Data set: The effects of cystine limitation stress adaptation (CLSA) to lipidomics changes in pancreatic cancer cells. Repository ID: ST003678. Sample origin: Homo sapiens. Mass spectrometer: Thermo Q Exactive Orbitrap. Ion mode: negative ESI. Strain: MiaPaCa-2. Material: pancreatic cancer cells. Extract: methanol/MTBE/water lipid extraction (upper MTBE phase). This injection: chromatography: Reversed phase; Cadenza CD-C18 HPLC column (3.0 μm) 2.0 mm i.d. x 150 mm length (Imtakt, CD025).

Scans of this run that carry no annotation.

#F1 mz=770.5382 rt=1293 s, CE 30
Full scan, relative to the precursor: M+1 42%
vs (over 70%): 255.233, 281.249 | w (up to 10%): 464.316, 438.299, 702.550, 547.863, 169.801, 553.471, 518.197, 260.783, 305.249, 97.964, 176.100

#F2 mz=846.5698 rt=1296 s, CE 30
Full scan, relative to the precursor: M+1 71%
vs (over 70%): 329.249 | m (10 to 30%): 466.331 | w (up to 10%): 629.255, 285.259, 310.982, 502.273, 491.163, 274.855, 533.371, 126.956, 90.093, 280.225, 74.093, 200.791

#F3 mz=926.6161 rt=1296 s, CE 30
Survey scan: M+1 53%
vs (over 70%): 112.987 | w (up to 10%): 923.616, 281.249

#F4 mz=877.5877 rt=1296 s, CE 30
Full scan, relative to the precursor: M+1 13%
vs (over 70%): 241.012, 283.264, 295.264 | s (30 to 70%): 152.997 | m (10 to 30%): 419.257, 581.311, 877.586, 223.002, 297.039, 78.960 | w (up to 10%): 281.249, 846.638, 116.843, 758.373, 344.344, 593.313, 269.249, 69.102, 136.071, 713.584, 61.988, 273.905, 71.050, 231.766, 153.098, 137.832

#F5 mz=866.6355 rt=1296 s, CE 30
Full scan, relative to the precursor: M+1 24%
vs (over 70%): 359.296 | m (10 to 30%): 283.264, 152.997, 464.314, 78.959 | w (up to 10%): 301.218, 227.779, 846.226, 426.833, 829.753, 657.699, 569.351, 64.919, 113.127, 219.803

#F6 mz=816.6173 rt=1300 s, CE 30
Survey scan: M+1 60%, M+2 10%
vs (over 70%): 279.233 | s (30 to 70%): 307.265, 281.249 | m (10 to 30%): 494.362 | w (up to 10%): 283.265, 280.236, 608.279, 466.329, 722.619, 560.726, 291.752, 220.104, 85.913

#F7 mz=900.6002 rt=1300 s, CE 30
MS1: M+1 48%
vs (over 70%): 112.987

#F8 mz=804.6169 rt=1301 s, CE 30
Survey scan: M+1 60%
vs (over 70%): 281.249 | m (10 to 30%): 255.233 | w (up to 10%): 480.347, 282.252, 295.265, 253.218

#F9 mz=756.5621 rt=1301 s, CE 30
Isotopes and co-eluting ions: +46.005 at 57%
vs (over 70%): 279.233, 293.249 | s (30 to 70%): 281.249, 283.264 | m (10 to 30%): 295.265, 297.280 | w (up to 10%): 311.059, 307.264, 73.058, 421.364, 61.980, 162.109, 166.167, 160.931

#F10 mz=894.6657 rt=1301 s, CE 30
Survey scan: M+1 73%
vs (over 70%): 359.296 | w (up to 10%): 492.346, 360.300, 69.927, 281.249, 69.928

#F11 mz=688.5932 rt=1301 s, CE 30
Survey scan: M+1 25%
vs (over 70%): 388.360, 253.217, 532.421, 425.964, 86.887, 172.069, 173.017, 60.938, 148.938, 646.566, 81.902 | s (30 to 70%): 81.900

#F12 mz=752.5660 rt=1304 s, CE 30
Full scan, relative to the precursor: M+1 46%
vs (over 70%): 303.233, 333.280 | m (10 to 30%): 466.331 | w (up to 10%): 259.243, 448.320, 331.264, 436.284, 140.013, 334.283, 304.237

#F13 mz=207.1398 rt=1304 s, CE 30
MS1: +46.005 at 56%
vs (over 70%): 207.140 | s (30 to 70%): 162.984 | m (10 to 30%): 118.994 | w (up to 10%): 187.000, 166.993, 163.005, 103.921, 142.993, 123.007, 92.997, 80.064, 187.862, 144.149, 88.120, 71.086, 146.813

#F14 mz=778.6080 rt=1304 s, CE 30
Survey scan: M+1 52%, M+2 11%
vs (over 70%): 269.249, 255.233 | s (30 to 70%): 329.249 | m (10 to 30%): 466.330 | w (up to 10%): 448.321, 333.280, 480.347, 256.236, 270.252, 285.260

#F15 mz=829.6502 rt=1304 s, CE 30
vs (over 70%): 168.044, 769.628 | s (30 to 70%): 78.959 | m (10 to 30%): 281.249, 770.627, 295.264 | w (up to 10%): 152.997, 742.774, 516.957, 363.929, 823.360, 320.741, 430.109, 434.776, 374.424, 216.089, 283.945

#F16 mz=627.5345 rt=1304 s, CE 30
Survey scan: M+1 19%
vs (over 70%): 61.988 | w (up to 10%): 235.228, 256.960

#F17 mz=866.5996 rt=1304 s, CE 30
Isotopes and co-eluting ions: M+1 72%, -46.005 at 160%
vs (over 70%): 283.264 | s (30 to 70%): 152.997, 359.296 | m (10 to 30%): 78.959, 419.257, 437.268 | w (up to 10%): 329.249, 760.803, 331.264, 595.672, 96.971, 724.278, 740.449, 527.427, 373.110, 440.868, 206.908, 174.227, 540.983

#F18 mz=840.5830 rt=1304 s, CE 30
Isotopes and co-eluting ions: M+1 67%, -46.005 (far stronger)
vs (over 70%): 283.264 | s (30 to 70%): 152.997, 333.280 | m (10 to 30%): 78.959, 305.249, 419.258 | w (up to 10%): 437.268, 311.296, 805.085, 426.206, 771.099, 284.268, 657.729, 673.647, 518.676, 227.893, 544.718, 389.405, 748.320, 627.472, 121.007, 514.433, 647.096, 75.087

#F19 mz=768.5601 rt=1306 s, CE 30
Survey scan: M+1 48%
vs (over 70%): 305.249 | s (30 to 70%): 283.264 | w (up to 10%): 140.013, 196.039, 306.252, 480.311

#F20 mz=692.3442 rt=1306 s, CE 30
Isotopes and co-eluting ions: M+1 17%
vs (over 70%): 367.359 | w (up to 10%): 227.749, 671.205, 274.212, 392.281, 417.169, 206.950, 402.666, 674.102, 558.490, 51.037, 411.075, 577.373

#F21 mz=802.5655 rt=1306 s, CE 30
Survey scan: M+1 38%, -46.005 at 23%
vs (over 70%): 281.249, 283.264 | s (30 to 70%): 152.997, 295.264, 78.959 | m (10 to 30%): 419.256, 267.233 | w (up to 10%): 437.268, 478.330, 297.279, 253.218, 255.232, 652.137, 512.578, 154.943, 615.806, 205.869, 106.959, 594.864

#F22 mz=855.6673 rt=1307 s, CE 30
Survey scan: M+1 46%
vs (over 70%): 168.044, 795.644 | s (30 to 70%): 78.959 | m (10 to 30%): 796.646 | w (up to 10%): 122.986

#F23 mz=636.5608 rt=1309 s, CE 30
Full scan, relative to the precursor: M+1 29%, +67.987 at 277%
vs (over 70%): 509.096, 336.329, 107.065, 453.322, 628.362, 490.282, 342.225, 249.022, 328.932, 66.951, 207.938, 295.078

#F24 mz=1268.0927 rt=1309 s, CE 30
vs (over 70%): 281.249 | w (up to 10%): 282.253, 438.301, 1104.841, 806.514, 816.181, 594.883, 255.235, 559.807, 473.839, 841.024, 299.802, 136.032, 750.910, 121.135, 105.008

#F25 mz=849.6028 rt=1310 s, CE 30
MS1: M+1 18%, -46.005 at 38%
vs (over 70%): 61.988 | m (10 to 30%): 281.249 | w (up to 10%): 273.113, 121.031, 405.277, 511.502, 99.026, 509.266, 424.370, 70.905, 305.236, 759.974, 810.831, 790.059, 764.284, 584.187, 200.765

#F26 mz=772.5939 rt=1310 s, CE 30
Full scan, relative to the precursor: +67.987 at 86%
vs (over 70%): 281.249 | s (30 to 70%): 283.264 | w (up to 10%): 168.044, 309.280, 224.070, 255.233, 282.252

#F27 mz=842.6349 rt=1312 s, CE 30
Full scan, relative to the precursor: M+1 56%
vs (over 70%): 305.249 | s (30 to 70%): 333.280 | m (10 to 30%): 494.362 | w (up to 10%): 466.332, 476.352, 448.320, 306.252

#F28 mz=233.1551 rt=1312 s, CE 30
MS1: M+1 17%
vs (over 70%): 233.155 | w (up to 10%): 83.051

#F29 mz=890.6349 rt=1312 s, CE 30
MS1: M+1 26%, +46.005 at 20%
vs (over 70%): 327.233 | m (10 to 30%): 283.243, 520.377, 502.367, 601.222, 651.026, 287.263, 660.850, 741.981, 228.165, 134.095

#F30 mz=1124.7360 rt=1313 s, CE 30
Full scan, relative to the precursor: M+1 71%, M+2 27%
vs (over 70%): 101.025, 221.067, 89.025 | s (30 to 70%): 179.057, 113.026, 592.569, 143.036, 161.047 | m (10 to 30%): 119.036 | w (up to 10%): 85.030, 754.626, 977.416, 987.436, 263.078, 632.503, 200.925, 344.895, 99.976, 108.883, 88.914

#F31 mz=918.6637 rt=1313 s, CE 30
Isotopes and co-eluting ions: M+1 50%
vs (over 70%): 327.233 | s (30 to 70%): 548.410 | m (10 to 30%): 283.243, 131.036, 487.030, 207.117, 246.783, 373.050, 727.349, 382.151, 255.804, 126.999, 105.891

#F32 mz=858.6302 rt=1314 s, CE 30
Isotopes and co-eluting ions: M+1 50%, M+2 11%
vs (over 70%): 307.265, 255.233 | s (30 to 70%): 281.249, 335.296, 283.265, 309.280 | m (10 to 30%): 168.044, 78.959, 798.658 | w (up to 10%): 253.218, 308.268, 337.313, 224.070, 797.649, 256.236, 508.339

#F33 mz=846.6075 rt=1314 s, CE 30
vs (over 70%): 329.249, 337.312 | s (30 to 70%): 303.233, 363.328 | m (10 to 30%): 269.249, 309.280 | w (up to 10%): 78.960, 59.014, 281.250, 82.047, 506.674, 101.936, 768.620, 829.342, 450.421, 219.884, 285.259, 469.670, 108.037, 100.110, 121.948, 63.006

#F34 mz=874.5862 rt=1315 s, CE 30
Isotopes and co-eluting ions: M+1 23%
vs (over 70%): 112.987 | m (10 to 30%): 87.009 | w (up to 10%): 227.797, 390.052, 689.779, 716.707, 61.988, 89.082, 295.203

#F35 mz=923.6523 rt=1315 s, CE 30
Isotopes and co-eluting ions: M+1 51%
vs (over 70%): 112.987 | w (up to 10%): 795.645, 337.811, 761.501, 161.846, 727.648, 359.037, 574.556, 353.023, 354.079, 85.932, 400.096, 356.749, 68.933

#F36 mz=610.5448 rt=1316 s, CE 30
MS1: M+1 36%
vs (over 70%): 592.599, 292.983, 157.118, 171.171, 211.996, 51.973, 201.918, 229.785, 73.018, 303.892

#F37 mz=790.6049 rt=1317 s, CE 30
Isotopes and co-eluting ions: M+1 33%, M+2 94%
vs (over 70%): 281.249 | s (30 to 70%): 253.217, 255.233 | m (10 to 30%): 699.653, 689.725, 720.678 | w (up to 10%): 110.073, 60.077, 180.804, 124.100, 73.982

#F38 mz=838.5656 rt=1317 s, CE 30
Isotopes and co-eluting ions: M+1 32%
vs (over 70%): 281.249 | s (30 to 70%): 309.280 | w (up to 10%): 253.217, 640.218, 627.953, 563.324, 360.118, 266.170, 526.996, 151.119

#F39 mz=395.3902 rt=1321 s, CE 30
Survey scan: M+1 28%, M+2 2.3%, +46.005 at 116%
vs (over 70%): 395.390 | w (up to 10%): 395.444, 395.337

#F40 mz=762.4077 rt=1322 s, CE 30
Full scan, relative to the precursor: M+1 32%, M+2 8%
vs (over 70%): 83.109, 157.948, 199.024, 218.840, 61.960, 294.845, 291.988, 56.957, 111.025, 75.001
